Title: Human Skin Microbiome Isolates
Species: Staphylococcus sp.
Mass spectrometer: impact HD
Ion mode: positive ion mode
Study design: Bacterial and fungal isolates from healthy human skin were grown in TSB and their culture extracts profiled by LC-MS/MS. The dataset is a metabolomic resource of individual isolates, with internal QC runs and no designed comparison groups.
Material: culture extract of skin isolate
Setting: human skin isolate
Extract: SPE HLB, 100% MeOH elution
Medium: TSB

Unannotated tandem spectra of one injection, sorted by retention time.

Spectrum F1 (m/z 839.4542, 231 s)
strong (>30%): 381.2061 409.2022 489.2346 508.2737 583.3233 607.3444
medium (5-30%): 169.1117 197.1091 199.0880 227.0862 263.1279 296.1852 310.1286 340.1773 342.1730 382.2088 410.2054 455.2612 480.2781 481.2828 490.2374 509.2769 510.2805 584.3257 608.3474 682.3947 809.4230 810.4288

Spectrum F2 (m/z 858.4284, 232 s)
strong (>30%): 409.2026 858.4272
medium (5-30%): 70.0303 169.1113 183.1290 189.0667 211.1252 229.1370 231.1543 263.1252 310.1277 324.2166 338.1248 355.1031 360.1829 381.2062 437.1968 441.3008 454.1777 508.2713 550.2848 555.2514 555.7526 583.3236 607.3426 727.3547 727.8627 793.4052

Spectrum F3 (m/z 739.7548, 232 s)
strong (>30%): 86.0644 120.0526 150.0343 189.0666 227.0860 263.1276 489.2338 583.3226
medium (5-30%): 70.0298 169.1105 183.1294 199.0878 211.1261 229.1385 245.1120 340.1741 342.1714 424.7407 455.2619 523.8138 555.3253 573.3432 584.3226 585.3229 638.3517 718.3645 718.8636 733.4259

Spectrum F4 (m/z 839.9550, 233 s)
strong (>30%): 381.2047 409.2018 489.2339 508.2727 583.3234 607.3435
medium (5-30%): 169.1116 189.0670 197.1097 227.0858 263.1276 296.1855 310.1290 340.1777 342.1711 360.1829 382.2102 410.2039 455.2614 480.2791 481.2818 490.2368 509.2777 555.3258 584.3205 608.3478 809.4225 810.4205

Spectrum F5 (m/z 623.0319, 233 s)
strong (>30%): 477.9845 540.0040 558.0156 623.0317
medium (5-30%): 189.0666 289.9312 331.9435 351.9508 393.9637 413.9711 415.9668 455.9828 457.9767 475.9900 541.0074
weak (<5%): 171.0548 269.9225 353.9482 395.9602 478.9820

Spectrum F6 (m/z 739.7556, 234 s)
strong (>30%): 86.0644 189.0665 227.0862 229.1378 263.1273 583.3226 718.3666 718.8649 736.4116
medium (5-30%): 70.0301 120.0534 150.0347 169.1127 183.1283 197.1090 199.0891 211.1258 245.1115 342.1733 380.1553 455.2609 489.2356 555.3271 584.3258 638.3484 644.0127 719.3674 737.4093

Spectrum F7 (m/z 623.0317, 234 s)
strong (>30%): 477.9852 540.0030 558.0145 623.0312
medium (5-30%): 189.0668 287.9347 289.9318 331.9438 351.9508 393.9634 413.9695 415.9660 455.9820 457.9788 475.9900 541.0068
weak (<5%): 125.9642 269.9235 290.9151 291.9290 311.9352 333.9380 353.9473 478.9832

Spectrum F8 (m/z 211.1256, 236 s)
strong (>30%): 70.0302 86.0636 98.0292 114.0620 138.1026 154.0485 183.1278 211.1260
medium (5-30%): 71.0328 72.0106 107.0557 111.9993 122.0580 123.0641 124.0469 125.0432 127.0602 130.9764 134.9973 148.9886 153.0410 155.1305 166.1000 167.0377 167.1326 209.1054
weak (<5%): 135.0693 150.0417

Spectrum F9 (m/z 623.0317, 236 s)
strong (>30%): 477.9841 540.0034 558.0135 623.0306
medium (5-30%): 189.0669 289.9289 331.9438 351.9505 353.9442 393.9623 413.9687 415.9659 455.9810 457.9800 475.9886 541.0060
weak (<5%): 269.9221 287.9338 329.9485 333.9411 395.9618 478.9815

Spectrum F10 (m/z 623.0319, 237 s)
strong (>30%): 477.9852 540.0040 558.0157 623.0314
medium (5-30%): 189.0669 269.9236 289.9311 331.9439 351.9508 393.9630 413.9709 415.9674 455.9817 457.9793 475.9896 541.0068
weak (<5%): 287.9359 290.9146 291.9252 353.9477 373.9568 395.9613 478.9816

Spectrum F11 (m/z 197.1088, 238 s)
strong (>30%): 98.0299 124.0854 154.0505 197.1086
medium (5-30%): 70.0302 72.0465 82.0317 100.0444 126.0506 141.1133 153.0422 155.0550 169.1120 170.1132 180.0781 195.0946
weak (<5%): 121.0484 137.0451

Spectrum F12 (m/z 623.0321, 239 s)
strong (>30%): 477.9848 540.0039 623.0316
medium (5-30%): 125.9644 189.0666 269.9228 289.9313 331.9434 351.9512 393.9622 413.9710 415.9659 455.9839 457.9783 475.9894 541.0057 558.0148
weak (<5%): 287.9359 290.9142 353.9479 395.9601

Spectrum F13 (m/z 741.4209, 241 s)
strong (>30%): 255.0981 283.0947 380.1524
medium (5-30%): 227.1003 256.1002 284.0979 381.1562 465.2445 493.2406 494.2435
weak (<5%): 231.1538

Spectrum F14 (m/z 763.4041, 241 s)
strong (>30%): 763.4036
medium (5-30%): 463.2847 646.3210 664.3326 665.3372 745.3906 746.3965
weak (<5%): 70.0308 86.0637 129.0760 171.0548 183.1286 189.0678 211.1258 229.1380 255.0997 263.1252 283.0934 364.2106 380.1526 464.2884 532.2468 533.2371 551.2427 618.3260 647.3269 666.3417 747.4005

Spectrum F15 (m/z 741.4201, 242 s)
strong (>30%): 255.0980 283.0948 380.1523
medium (5-30%): 227.1017 256.1012 284.0974 381.1550 465.2455 493.2401 494.2449
weak (<5%): 183.1287 211.1248 231.1536

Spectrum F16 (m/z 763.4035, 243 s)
strong (>30%): 763.4014
medium (5-30%): 189.0681 463.2841 646.3240 664.3332 665.3372 745.3935 746.3975
weak (<5%): 70.0301 86.0635 110.0421 120.0526 129.0766 155.0591 171.0533 183.1288 199.0871 229.1399 244.1183 263.1251 364.2104 435.1765 464.2841 551.2433 618.3317 619.3284 647.3278 717.3994

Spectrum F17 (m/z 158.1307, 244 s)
strong (>30%): 92.9891 130.0387
medium (5-30%): 74.9734 82.9469 83.9811 93.9907 103.0213 112.0002 112.9642 115.0264 117.0295 118.0366 130.9764 131.0445 132.0545 133.0568 142.0403 143.0482 148.9885 158.1320

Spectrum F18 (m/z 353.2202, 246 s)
strong (>30%): 351.2045 353.2196
medium (5-30%): 95.0540 117.0296 130.9729 140.0142 148.9896 157.0803 160.0885 161.0053 166.9573 167.0025 179.0858 185.1122 193.0770 197.1117 203.0885 208.0930 209.0999 235.1515 254.1015 259.1530 310.2623 335.2050
weak (<5%): 70.0307 107.0197 270.1764 351.1649

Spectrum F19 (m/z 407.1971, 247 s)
strong (>30%): 407.1973
medium (5-30%): 351.1313
weak (<5%): 120.0541 129.0747 130.9751 148.9869 164.9621 171.0372 182.0676 211.1268 231.1119 261.1311 263.0679 266.1408 281.0796 293.0880 308.1105 327.1132 333.1638 335.0513 350.1256 351.1761 352.1360 353.1415 363.2079 364.2131 405.2191 405.2511

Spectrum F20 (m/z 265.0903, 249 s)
strong (>30%): 148.9875 265.0906
medium (5-30%): 111.9971 112.9608 120.0547 121.0046 130.9745 160.9863 165.0253 166.9997 176.9843 194.9967 263.0681

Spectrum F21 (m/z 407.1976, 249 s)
strong (>30%): 407.1972
medium (5-30%): 120.0538 351.1333 405.2150
weak (<5%): 70.0303 105.0385 110.0434 113.0331 129.0751 130.9786 136.0507 148.9884 153.0666 197.1061 211.1269 243.0795 335.0475 352.1354 405.2520

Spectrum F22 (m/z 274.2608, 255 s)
strong (>30%): 274.2604
medium (5-30%): 88.0431 102.0607 106.0562 230.2304 256.2474 257.2526
weak (<5%): 148.9865 192.0687 231.2374

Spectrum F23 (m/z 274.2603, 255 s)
strong (>30%): 274.2600
medium (5-30%): 88.0428 106.0577 256.2487
weak (<5%): 71.0378 102.0626 130.9780 192.0707 211.1248 212.2219 221.0883 257.2498

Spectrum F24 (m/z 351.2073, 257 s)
strong (>30%): 124.0464 130.9757 137.0713 148.9883 167.0019 175.0894 193.1013 295.0768 349.1897 351.2047
medium (5-30%): 106.9832 129.0431

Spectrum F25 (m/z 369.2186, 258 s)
strong (>30%): 175.0904 221.0993
medium (5-30%): 84.0467 84.9957 123.0195 130.9739 131.0584 133.0389 133.0775 148.0955 148.9888 161.0758 165.0319 166.9993 171.0378 176.0936 176.9866 179.0182 193.1013 203.0880 207.0962 208.0972 222.1028 223.0333 254.0993 351.2061 352.2162 367.2258

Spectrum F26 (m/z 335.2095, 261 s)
strong (>30%): 335.2087
medium (5-30%): 130.9748 148.9875 174.1052 220.1143 317.1955 333.1565 333.1968

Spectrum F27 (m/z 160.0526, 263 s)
strong (>30%): 92.9886 130.0385 132.0545 143.0476 160.0542
medium (5-30%): 98.9441 112.0005 112.9634 115.0264 117.0293 121.0038 129.0301 131.0432 142.0397

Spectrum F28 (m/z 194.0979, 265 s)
strong (>30%): 134.0338 150.0310 151.0389
medium (5-30%): 98.0301 135.0171 152.0424 154.0495 166.0640 169.1120 179.0734
weak (<5%): 70.0302 124.0842 194.0970

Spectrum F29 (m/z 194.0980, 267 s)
strong (>30%): 134.0342 151.0390
medium (5-30%): 70.0302 98.0298 124.0852 135.0381 150.0304 154.0510 166.0641 169.1119 179.0738
weak (<5%): 92.9887 107.0195 135.0165 152.0416

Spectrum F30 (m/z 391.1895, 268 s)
strong (>30%): 359.1592 374.1833 391.1891
medium (5-30%): 181.0475 211.0602 318.1190 335.1224 336.1259 360.1605 375.1862 376.1859 389.2126
weak (<5%): 148.9879 179.0313 195.0293 209.0456 210.0538 212.0677 227.0554 303.0959 361.1680

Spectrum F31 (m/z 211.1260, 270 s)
strong (>30%): 70.0300 98.0293 138.1010 154.0497 183.1290 211.1257
medium (5-30%): 72.0100 86.0637 92.9888 101.9694 110.0312 112.0012 112.9633 114.0630 127.0607 130.9759 134.9949 155.0546 155.1298 167.1328 194.0977
weak (<5%): 83.9827 113.0409 139.1056 148.9873 209.1347

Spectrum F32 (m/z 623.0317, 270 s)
strong (>30%): 477.9850 540.0034 558.0154 623.0311
medium (5-30%): 269.9213 289.9297 331.9434 351.9513 393.9626 413.9696 415.9659 455.9822 457.9794 475.9885 541.0052
weak (<5%): 290.9146 329.9476 353.9465 478.9815

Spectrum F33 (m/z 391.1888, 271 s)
strong (>30%): 374.1854 375.1872 391.1930
medium (5-30%): 130.9758 148.9870 161.0743 166.9527 166.9972 181.0495 197.1092 211.0603 212.0618 227.0600 303.0981 318.1156 335.1211 359.1593 360.1645 389.1764 389.2137
weak (<5%): 113.0282

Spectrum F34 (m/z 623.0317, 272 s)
strong (>30%): 477.9849 540.0032 558.0137 623.0313
medium (5-30%): 289.9320 329.9459 331.9442 351.9502 393.9631 413.9696 415.9664 455.9810 457.9781 475.9893 541.0062
weak (<5%): 353.9458 373.9568 478.9853

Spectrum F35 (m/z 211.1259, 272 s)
strong (>30%): 70.0302 98.0291 114.0628 138.1013 154.0504 183.1286 211.1257
medium (5-30%): 72.0091 86.0647 92.9883 111.9988 115.0674 127.0591 130.9757 134.9957 140.1208 148.9863 153.0392 155.0542 155.1299 165.1169 166.0999 194.1003
weak (<5%): 125.0411 167.0411

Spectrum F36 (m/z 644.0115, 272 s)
strong (>30%): 437.1883
medium (5-30%): 70.0309 84.0096 86.0634 127.0623 130.9746 169.1130 171.0555 217.1136 391.2009 438.1905 644.0165
weak (<5%): 119.0591 148.9864 211.1259 310.2027 338.2662

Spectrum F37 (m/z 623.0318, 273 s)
strong (>30%): 477.9853 540.0045 558.0144 623.0322
medium (5-30%): 289.9311 331.9443 351.9508 393.9636 413.9708 415.9662 455.9828 457.9772 475.9910 541.0056
weak (<5%): 311.9367 353.9471 373.9540

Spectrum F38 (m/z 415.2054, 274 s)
strong (>30%): 119.0577
medium (5-30%): 107.0568 120.0615 135.0557
weak (<5%): 91.0228

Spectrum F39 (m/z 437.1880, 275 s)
strong (>30%): 437.1877
medium (5-30%): 397.1730
weak (<5%): 303.1087 398.1751 415.1841 416.1869

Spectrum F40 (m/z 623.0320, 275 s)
strong (>30%): 477.9855 540.0035 558.0147 623.0320
medium (5-30%): 289.9310 331.9449 351.9505 393.9642 413.9720 415.9655 455.9831 457.9802 475.9885 541.0068
weak (<5%): 269.9245 274.9187 353.9456

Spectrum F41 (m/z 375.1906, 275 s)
strong (>30%): 343.1632 358.1874 375.1905
medium (5-30%): 179.0313 211.0603 302.1221 319.1252 344.1666 359.1908 360.1875
weak (<5%): 154.9925

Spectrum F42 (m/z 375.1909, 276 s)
strong (>30%): 343.1632 358.1871 375.1902
medium (5-30%): 154.9923 179.0313 195.0637 211.0605 302.1215 319.1251 344.1661 359.1907 360.1874
weak (<5%): 345.1637

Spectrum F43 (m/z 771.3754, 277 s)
strong (>30%): 397.1736
medium (5-30%): 398.1768 399.1738 415.1851 416.1877

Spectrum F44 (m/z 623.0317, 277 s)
strong (>30%): 477.9854 540.0035 623.0317
medium (5-30%): 289.9303 331.9432 351.9495 393.9638 413.9706 415.9658 455.9823 457.9788 475.9890 541.0066 558.0151
weak (<5%): 125.9646 291.9255 329.9473 373.9563 395.9587

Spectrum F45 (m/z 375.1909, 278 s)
strong (>30%): 343.1633 358.1872 375.1903
medium (5-30%): 154.9927 179.0315 195.0639 211.0603 302.1225 319.1251 344.1659 359.1910 360.1875
weak (<5%): 345.1632

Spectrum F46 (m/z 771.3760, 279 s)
strong (>30%): 397.1740
medium (5-30%): 398.1739 399.1782 415.1849
weak (<5%): 416.1883

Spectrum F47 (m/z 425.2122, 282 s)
strong (>30%): 130.9749 148.9878 166.9997 266.1149
medium (5-30%): 98.9447 116.9557 166.9536 168.9973 171.0475 184.9696 184.9940 185.0516 195.0341 213.0493 223.0317 229.0266 267.1267 274.9165 280.1294 294.1167 311.9342 331.9368 349.9594 351.9466 353.9500 389.1353 393.9570 413.9705

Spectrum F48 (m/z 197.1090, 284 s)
strong (>30%): 70.0303 98.0292 105.0036 119.0218 124.0840 154.0499 169.1110 197.1096
medium (5-30%): 72.0452 77.0054 91.0224 92.9893 100.0452 106.0075 120.0231 125.0867 137.0439 140.9360 141.1152 152.0839 153.0405 195.0965
weak (<5%): 151.0974

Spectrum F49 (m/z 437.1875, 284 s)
strong (>30%): 437.1879
medium (5-30%): 70.0298 130.9764 183.1275 303.1070 408.0861 435.2668
weak (<5%): 67.0180 212.0420 223.0274 229.1368 304.1120 435.2364

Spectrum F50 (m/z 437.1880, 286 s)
strong (>30%): 437.1875
medium (5-30%): 86.0633 104.0219 110.0409 115.0595 129.0764 148.9864 303.1027 435.2993
weak (<5%): 203.1613 435.2617

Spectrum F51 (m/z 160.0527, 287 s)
strong (>30%): 130.0381
medium (5-30%): 83.9822 92.9890 111.9996 112.9590 115.0258 117.0313 130.9733 131.0424 132.0538 140.0258 143.0483 144.0509 158.0376 160.0520
weak (<5%): 103.0223
